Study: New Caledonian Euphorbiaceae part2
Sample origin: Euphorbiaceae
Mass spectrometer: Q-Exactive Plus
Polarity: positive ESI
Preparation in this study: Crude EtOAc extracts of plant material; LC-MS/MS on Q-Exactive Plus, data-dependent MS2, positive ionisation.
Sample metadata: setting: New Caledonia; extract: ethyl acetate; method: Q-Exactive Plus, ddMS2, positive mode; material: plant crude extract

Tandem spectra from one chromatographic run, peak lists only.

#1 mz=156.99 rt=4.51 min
<peaks>
53.940:2.7
72.938:2.4
74.938:30.9
78.998:13.1
92.948:9.5
97.008:23.1
106.992:63.6
110.071:2.2
113.964:3.0
114.966:2.2
115.964:100.0
125.003:70.4
126.955:4.4
133.951:2.2
133.975:16.4
148.019:2.1
</peaks>

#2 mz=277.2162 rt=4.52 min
<peaks>
55.055:19.4
67.055:44.3
69.070:22.0
71.050:24.8
79.055:54.9
81.070:58.0
83.086:20.7
93.070:100.0
95.086:61.3
105.070:16.6
107.086:86.8
109.101:26.9
119.086:27.0
121.101:81.8
131.085:15.3
133.101:29.8
135.117:76.0
147.117:18.8
149.133:46.8
173.132:15.8
235.169:23.9
277.216:26.7
</peaks>

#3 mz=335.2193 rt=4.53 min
<peaks>
60.045:9.2
81.070:6.0
81.953:4.9
247.154:6.1
265.165:10.4
335.219:100.0
</peaks>

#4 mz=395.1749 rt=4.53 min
<peaks>
96.081:2.1
98.097:100.0
182.154:16.7
311.117:54.8
312.120:2.1
</peaks>

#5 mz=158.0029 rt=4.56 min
<peaks>
55.935:12.4
74.938:9.2
76.933:3.1
78.997:19.5
90.948:2.5
92.948:2.4
97.008:31.7
102.092:3.9
106.992:99.1
107.951:2.7
114.972:2.1
115.964:22.9
117.960:8.8
125.003:100.0
128.951:14.2
130.008:2.6
133.974:3.6
135.945:7.2
146.961:4.5
158.003:2.2
</peaks>

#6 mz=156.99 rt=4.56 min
<peaks>
53.940:2.4
72.938:2.2
73.029:2.4
74.938:33.7
78.997:12.6
92.948:9.3
97.008:21.9
106.992:57.7
110.072:2.9
113.964:2.5
114.966:2.2
115.964:100.0
116.972:2.3
125.002:65.0
126.955:4.1
133.975:18.3
</peaks>

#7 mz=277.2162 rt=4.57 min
<peaks>
55.055:20.2
65.007:19.0
67.055:35.1
69.070:23.3
79.055:42.2
81.070:54.3
83.086:20.0
91.055:17.4
93.070:100.0
95.086:50.9
105.070:19.3
107.086:63.7
109.101:25.0
111.081:17.5
119.086:20.3
121.101:68.7
133.101:19.3
135.117:49.6
147.116:22.8
149.132:26.0
235.170:35.5
277.215:27.6
</peaks>

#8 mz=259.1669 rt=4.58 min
<peaks>
131.086:5.2
133.967:5.4
145.101:7.1
157.202:6.0
180.906:7.9
207.875:54.4
209.912:5.7
225.886:59.2
235.872:6.4
236.984:5.9
259.167:100.0
</peaks>

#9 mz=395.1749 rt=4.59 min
<peaks>
98.097:100.0
182.154:16.1
311.117:51.8
</peaks>

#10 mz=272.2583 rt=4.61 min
<peaks>
52.966:3.1
57.070:18.0
58.066:29.3
69.070:3.3
71.086:12.9
100.076:13.7
104.071:57.3
192.848:3.7
218.868:5.6
254.247:4.5
272.258:100.0
</peaks>

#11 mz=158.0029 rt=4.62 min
<peaks>
55.935:10.2
74.938:9.2
76.933:3.3
78.997:19.6
90.948:2.3
92.948:2.6
97.008:30.2
102.092:3.7
106.992:94.7
107.951:2.1
115.964:23.3
117.959:9.2
125.002:100.0
128.951:12.8
130.008:2.2
133.975:3.7
135.945:6.9
146.961:3.4
158.003:2.2
</peaks>

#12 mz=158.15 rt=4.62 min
<peaks>
55.935:14.3
72.938:2.5
76.933:3.8
78.997:17.1
90.948:2.9
97.008:33.1
102.092:3.6
106.992:92.0
107.951:2.3
117.960:10.5
125.002:100.0
128.951:17.2
130.008:2.3
135.945:8.4
135.970:2.0
146.961:4.9
148.018:2.1
153.956:2.9
158.154:8.1
</peaks>

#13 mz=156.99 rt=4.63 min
<peaks>
53.940:2.3
72.938:3.1
74.938:31.3
78.997:11.2
92.948:10.3
97.008:22.4
106.992:57.8
110.072:2.2
113.964:2.4
114.965:2.2
115.964:100.0
116.973:2.2
125.002:68.1
126.955:3.5
133.975:19.3
</peaks>

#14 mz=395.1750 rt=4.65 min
<peaks>
98.097:100.0
182.154:17.8
311.117:50.5
380.050:7.5
395.174:4.3
</peaks>

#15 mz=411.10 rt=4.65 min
<peaks>
365.066:5.0
380.051:21.5
380.089:2.6
381.054:7.0
395.076:100.0
396.079:37.5
397.081:2.2
</peaks>

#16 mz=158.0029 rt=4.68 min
<peaks>
55.935:11.5
74.938:8.7
76.933:2.9
78.997:18.7
90.948:2.3
92.948:2.3
97.008:32.2
102.092:3.8
106.992:94.7
115.964:23.7
117.960:9.3
125.002:100.0
128.951:13.0
130.008:2.3
133.975:3.8
135.945:6.0
146.961:3.1
148.018:2.1
153.956:2.2
</peaks>

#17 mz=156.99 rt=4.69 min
<peaks>
72.938:3.4
74.938:31.9
78.997:9.6
92.948:10.7
97.008:18.9
106.992:51.0
110.072:2.4
113.964:2.1
115.964:100.0
116.972:2.1
125.003:57.5
126.956:2.5
133.975:18.9
</peaks>

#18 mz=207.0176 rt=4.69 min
<peaks>
115.964:100.0
116.972:3.2
133.975:19.9
174.985:13.7
184.969:50.6
</peaks>

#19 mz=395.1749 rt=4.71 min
<peaks>
98.097:100.0
182.154:15.4
311.117:50.4
312.119:5.0
380.051:6.2
</peaks>

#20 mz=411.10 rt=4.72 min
<peaks>
63.965:3.6
336.056:2.4
351.084:2.1
365.065:5.4
380.050:22.4
380.090:3.7
381.055:7.4
395.075:100.0
396.079:39.7
397.080:4.1
</peaks>

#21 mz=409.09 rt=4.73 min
<peaks>
321.075:2.1
335.054:23.3
348.062:2.0
349.071:2.0
350.078:15.8
351.047:3.4
363.049:2.3
365.065:10.2
379.044:3.7
380.051:20.2
395.076:100.0
</peaks>

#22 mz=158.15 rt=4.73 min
<peaks>
55.935:12.5
72.938:2.1
76.933:4.7
78.997:17.3
90.948:3.1
97.008:33.1
102.092:3.8
106.992:92.5
107.951:2.6
115.964:2.0
117.960:12.8
125.003:100.0
128.951:15.1
135.945:8.1
135.970:2.0
146.961:4.6
153.956:2.9
158.154:9.1
</peaks>

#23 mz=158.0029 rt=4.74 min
<peaks>
55.935:9.7
74.938:10.0
76.933:3.2
78.997:18.4
90.948:2.1
92.948:2.8
97.008:31.3
102.092:3.4
106.992:91.5
107.951:2.0
115.964:27.3
117.960:10.6
125.003:100.0
128.951:11.2
130.008:2.5
133.975:4.2
135.945:5.8
146.961:3.4
148.018:2.3
</peaks>

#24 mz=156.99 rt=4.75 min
<peaks>
53.940:2.2
72.938:2.3
74.938:31.1
78.997:10.6
92.948:10.2
97.008:20.4
106.992:52.7
110.071:2.1
113.964:2.1
115.964:100.0
116.972:2.2
125.003:63.4
126.955:2.9
133.975:19.3
</peaks>

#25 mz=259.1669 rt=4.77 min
<peaks>
63.884:24.1
63.888:13.8
169.869:2.3
185.135:2.4
207.875:14.5
207.917:2.7
225.886:16.2
259.166:100.0
</peaks>

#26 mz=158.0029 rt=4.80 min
<peaks>
55.935:9.8
74.938:9.4
76.933:3.5
78.997:17.6
90.948:2.4
92.948:2.5
97.008:31.6
102.091:3.9
106.992:93.5
107.951:2.1
115.964:24.3
117.960:9.6
125.002:100.0
128.951:11.3
130.008:2.5
133.974:4.7
135.945:6.0
146.961:3.0
148.018:2.2
158.003:2.1
</peaks>

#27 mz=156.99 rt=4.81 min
<peaks>
53.940:2.2
72.938:2.8
74.938:32.8
78.997:10.4
92.948:9.6
97.008:19.3
106.992:56.6
110.072:2.3
115.964:100.0
116.972:2.3
125.003:64.8
126.955:2.5
133.975:18.0
</peaks>

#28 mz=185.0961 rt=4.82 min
<peaks>
65.007:5.2
97.101:4.2
114.956:10.5
115.964:9.1
116.972:10.9
117.980:17.7
128.062:3.1
129.070:12.9
141.070:4.5
142.078:37.6
143.085:5.6
145.065:3.8
152.062:6.7
157.065:4.3
157.101:12.5
165.070:4.8
167.086:7.8
169.064:11.5
170.073:99.1
171.076:4.7
185.096:100.0
</peaks>

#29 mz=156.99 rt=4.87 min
<peaks>
72.938:2.2
74.938:29.8
78.998:9.0
92.949:9.5
97.008:16.0
106.992:44.8
115.964:100.0
116.973:2.1
125.003:48.9
126.956:2.6
133.975:17.0
</peaks>

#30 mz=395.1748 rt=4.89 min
<peaks>
57.071:4.2
98.097:100.0
182.154:15.2
311.117:53.4
312.119:3.6
395.171:2.6
</peaks>

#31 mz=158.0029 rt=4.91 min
<peaks>
55.935:8.4
63.003:2.1
72.045:3.9
74.938:9.8
76.933:3.9
78.998:17.3
90.948:2.1
92.948:2.8
97.008:32.3
102.092:4.3
106.992:92.9
115.964:27.6
117.960:10.6
125.003:100.0
128.951:11.0
130.008:2.2
133.975:4.7
135.945:5.0
146.961:3.1
</peaks>

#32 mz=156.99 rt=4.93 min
<peaks>
63.951:2.4
74.938:30.4
78.998:9.4
92.948:10.4
97.008:18.3
106.992:45.1
110.072:2.1
115.964:100.0
125.003:52.1
133.975:18.1
</peaks>

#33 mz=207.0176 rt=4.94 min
<peaks>
115.964:100.0
116.972:4.8
133.975:21.4
174.985:7.3
184.002:2.1
184.969:42.7
</peaks>

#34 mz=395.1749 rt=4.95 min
<peaks>
57.071:3.7
98.097:100.0
182.154:18.0
197.201:10.7
311.117:52.2
377.351:2.1
</peaks>

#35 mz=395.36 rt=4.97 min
<peaks>
57.070:3.3
81.070:3.3
98.097:100.0
180.175:5.0
182.154:14.3
197.201:91.6
198.185:3.7
198.204:3.6
311.117:49.7
377.352:37.8
378.353:4.8
395.362:28.6
</peaks>

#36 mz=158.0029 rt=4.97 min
<peaks>
55.935:8.6
74.938:10.9
76.933:3.8
78.997:17.1
92.948:3.8
97.008:32.3
102.092:3.8
106.992:88.0
115.964:30.1
117.960:11.5
125.003:100.0
128.951:10.2
130.008:2.6
133.975:5.0
135.945:5.2
135.970:2.1
146.961:3.3
148.018:2.1
158.002:2.0
</peaks>

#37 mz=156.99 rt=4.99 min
<peaks>
74.938:32.8
78.997:7.6
92.948:9.9
97.008:15.4
106.992:38.9
115.964:100.0
125.003:47.7
133.975:18.1
</peaks>

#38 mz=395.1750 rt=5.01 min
<peaks>
98.097:100.0
182.154:16.7
197.201:10.2
311.117:55.9
312.119:3.9
377.352:4.9
395.175:3.7
</peaks>

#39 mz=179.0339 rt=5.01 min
<peaks>
58.066:1.4
61.011:2.9
79.022:1.4
84.938:1.7
96.938:1.8
102.948:2.0
114.948:1.3
119.049:2.2
123.044:0.7
126.972:1.2
128.951:1.2
134.956:5.6
134.991:1.0
137.964:1.7
142.967:1.8
150.951:4.0
152.966:1.7
155.974:6.2
157.010:4.3
174.985:5.4
177.018:20.8
179.034:100.0
</peaks>

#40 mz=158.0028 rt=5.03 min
<peaks>
55.935:8.1
74.938:11.2
76.933:4.0
78.998:17.1
90.948:2.1
92.948:3.0
97.008:32.8
102.092:4.0
106.992:92.6
115.964:27.1
117.960:10.7
125.003:100.0
128.951:9.5
130.008:2.4
133.975:5.5
134.991:3.0
135.945:4.9
146.961:2.9
148.018:2.3
</peaks>

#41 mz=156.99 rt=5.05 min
<peaks>
72.938:2.1
74.938:31.6
78.998:8.1
92.948:10.6
97.008:14.7
106.992:41.4
110.072:2.2
115.964:100.0
116.972:2.0
125.003:48.6
133.975:18.3
</peaks>

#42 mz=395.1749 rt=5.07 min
<peaks>
65.012:6.0
96.081:2.1
98.097:100.0
182.154:18.0
197.201:3.9
311.117:51.0
312.121:2.1
</peaks>

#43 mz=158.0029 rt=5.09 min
<peaks>
55.935:7.5
74.938:10.9
76.933:4.2
78.998:16.1
92.949:3.6
97.008:31.2
102.092:4.4
106.992:88.1
115.964:31.5
117.960:12.3
125.003:100.0
128.951:9.9
130.008:2.4
133.975:4.9
135.945:4.5
135.970:2.2
146.961:2.9
148.018:2.3
</peaks>

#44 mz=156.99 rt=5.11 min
<peaks>
74.938:30.7
78.998:7.9
92.948:9.6
97.008:14.2
106.992:38.3
115.964:100.0
116.973:2.0
125.003:44.1
133.975:17.4
</peaks>

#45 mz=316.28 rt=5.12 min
<peaks>
56.050:2.4
60.045:29.8
69.070:4.0
74.061:100.0
95.086:2.8
97.102:2.1
268.263:6.9
280.263:2.7
</peaks>

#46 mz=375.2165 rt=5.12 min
<peaks>
133.102:2.5
135.116:3.6
147.081:2.4
160.088:11.8
163.075:7.5
173.096:8.8
174.104:6.9
187.112:2.2
188.119:12.6
197.096:10.7
199.112:2.7
211.112:9.1
212.117:2.8
214.135:3.3
225.127:7.2
239.143:7.3
253.159:7.4
267.174:100.0
268.178:7.0
282.198:8.2
342.218:36.9
343.224:2.4
</peaks>

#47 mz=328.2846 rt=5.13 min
<peaks>
56.050:4.6
60.045:10.6
74.061:100.0
</peaks>

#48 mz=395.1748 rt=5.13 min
<peaks>
57.071:3.4
98.097:100.0
182.154:16.2
311.117:52.7
312.119:3.9
</peaks>

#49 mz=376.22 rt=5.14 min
<peaks>
95.085:3.1
146.073:3.1
160.088:15.5
163.076:4.3
173.096:15.9
187.112:4.3
188.120:20.6
197.096:15.7
211.111:15.9
213.127:3.9
225.127:4.2
226.134:2.9
239.143:6.6
253.159:15.2
267.174:100.0
268.177:40.4
269.179:3.2
282.197:5.9
300.203:3.1
342.219:31.9
343.221:15.4
373.091:3.3
</peaks>

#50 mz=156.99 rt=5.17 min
<peaks>
74.938:31.4
78.998:7.9
92.948:10.5
97.008:15.1
106.992:37.3
110.072:2.1
115.964:100.0
125.003:45.7
133.975:18.2
</peaks>

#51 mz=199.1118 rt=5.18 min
<peaks>
74.097:3.1
106.992:3.2
121.065:1.1
125.003:5.1
128.951:2.4
129.070:1.7
143.085:4.1
156.093:4.1
157.101:1.9
158.003:1.2
158.073:6.3
165.070:1.6
166.078:2.2
169.065:4.0
171.080:11.3
171.117:4.4
174.985:1.2
181.101:3.0
183.080:2.8
184.088:36.7
185.091:2.7
199.112:100.0
</peaks>

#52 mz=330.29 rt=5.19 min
<peaks>
56.050:4.3
60.045:12.3
67.055:2.0
74.061:100.0
75.064:21.2
76.065:2.0
95.086:2.3
281.267:2.0
</peaks>

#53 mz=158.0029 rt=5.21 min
<peaks>
55.935:6.8
74.938:12.5
76.934:4.6
78.998:17.3
92.949:3.8
97.008:30.8
102.092:4.7
106.992:90.9
115.964:32.4
117.960:14.4
125.003:100.0
128.951:8.7
130.008:2.5
133.975:5.5
135.945:4.4
135.970:2.5
146.961:2.7
158.003:2.0
</peaks>

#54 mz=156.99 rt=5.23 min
<peaks>
74.938:32.1
78.998:6.7
92.948:9.8
97.008:12.8
106.992:33.8
115.964:100.0
125.003:36.8
133.975:18.6
</peaks>

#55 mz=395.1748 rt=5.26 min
<peaks>
64.932:5.3
98.097:100.0
99.100:2.5
182.154:15.7
311.117:47.6
</peaks>

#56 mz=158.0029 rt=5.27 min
<peaks>
55.935:7.1
74.938:13.2
76.933:5.4
78.997:16.4
92.948:4.8
97.008:31.7
102.092:4.5
106.992:90.5
115.964:38.4
116.961:2.0
117.960:14.0
125.002:100.0
128.951:8.6
130.008:2.0
133.974:6.6
135.945:4.2
135.970:2.7
146.961:2.7
148.018:2.3
</peaks>

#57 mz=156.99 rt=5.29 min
<peaks>
74.938:31.2
78.997:6.4
92.948:9.8
97.008:12.2
106.992:28.9
115.964:100.0
116.973:2.1
125.002:33.6
133.974:17.5
</peaks>

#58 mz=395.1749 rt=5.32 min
<peaks>
98.097:100.0
99.100:2.6
182.154:15.6
311.117:51.4
312.121:3.0
</peaks>

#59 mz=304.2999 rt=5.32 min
<peaks>
58.066:33.1
91.055:100.0
92.058:2.3
212.237:57.2
213.240:2.6
220.905:3.2
304.299:62.5
</peaks>

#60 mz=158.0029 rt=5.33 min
<peaks>
55.935:6.2
74.938:16.1
76.933:5.1
78.997:16.4
92.948:4.8
97.008:31.2
102.092:4.3
106.992:89.1
115.964:40.7
117.960:16.5
125.003:100.0
128.951:7.6
130.008:2.9
133.975:7.3
135.945:4.3
135.970:3.2
146.961:2.2
158.003:2.1
</peaks>

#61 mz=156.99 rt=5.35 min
<peaks>
74.938:32.0
78.997:5.1
92.948:9.7
97.008:10.5
106.992:30.1
115.964:100.0
125.003:34.2
133.975:16.3
</peaks>

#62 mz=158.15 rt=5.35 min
<peaks>
55.935:9.3
76.933:7.6
78.997:17.3
94.944:2.2
97.008:33.2
102.092:5.0
106.992:90.2
115.964:3.2
117.960:23.0
125.003:100.0
128.951:11.1
130.008:2.4
135.945:4.6
135.970:4.0
146.961:3.5
148.018:2.1
153.956:2.1
158.154:11.0
</peaks>

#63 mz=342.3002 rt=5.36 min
<peaks>
50.988:2.9
57.070:5.9
60.045:100.0
67.055:7.3
69.070:13.7
71.086:4.0
74.060:5.0
81.070:17.1
83.086:4.3
88.076:56.7
95.086:17.4
109.102:4.2
218.869:4.1
228.161:3.6
240.232:27.1
280.263:18.5
</peaks>
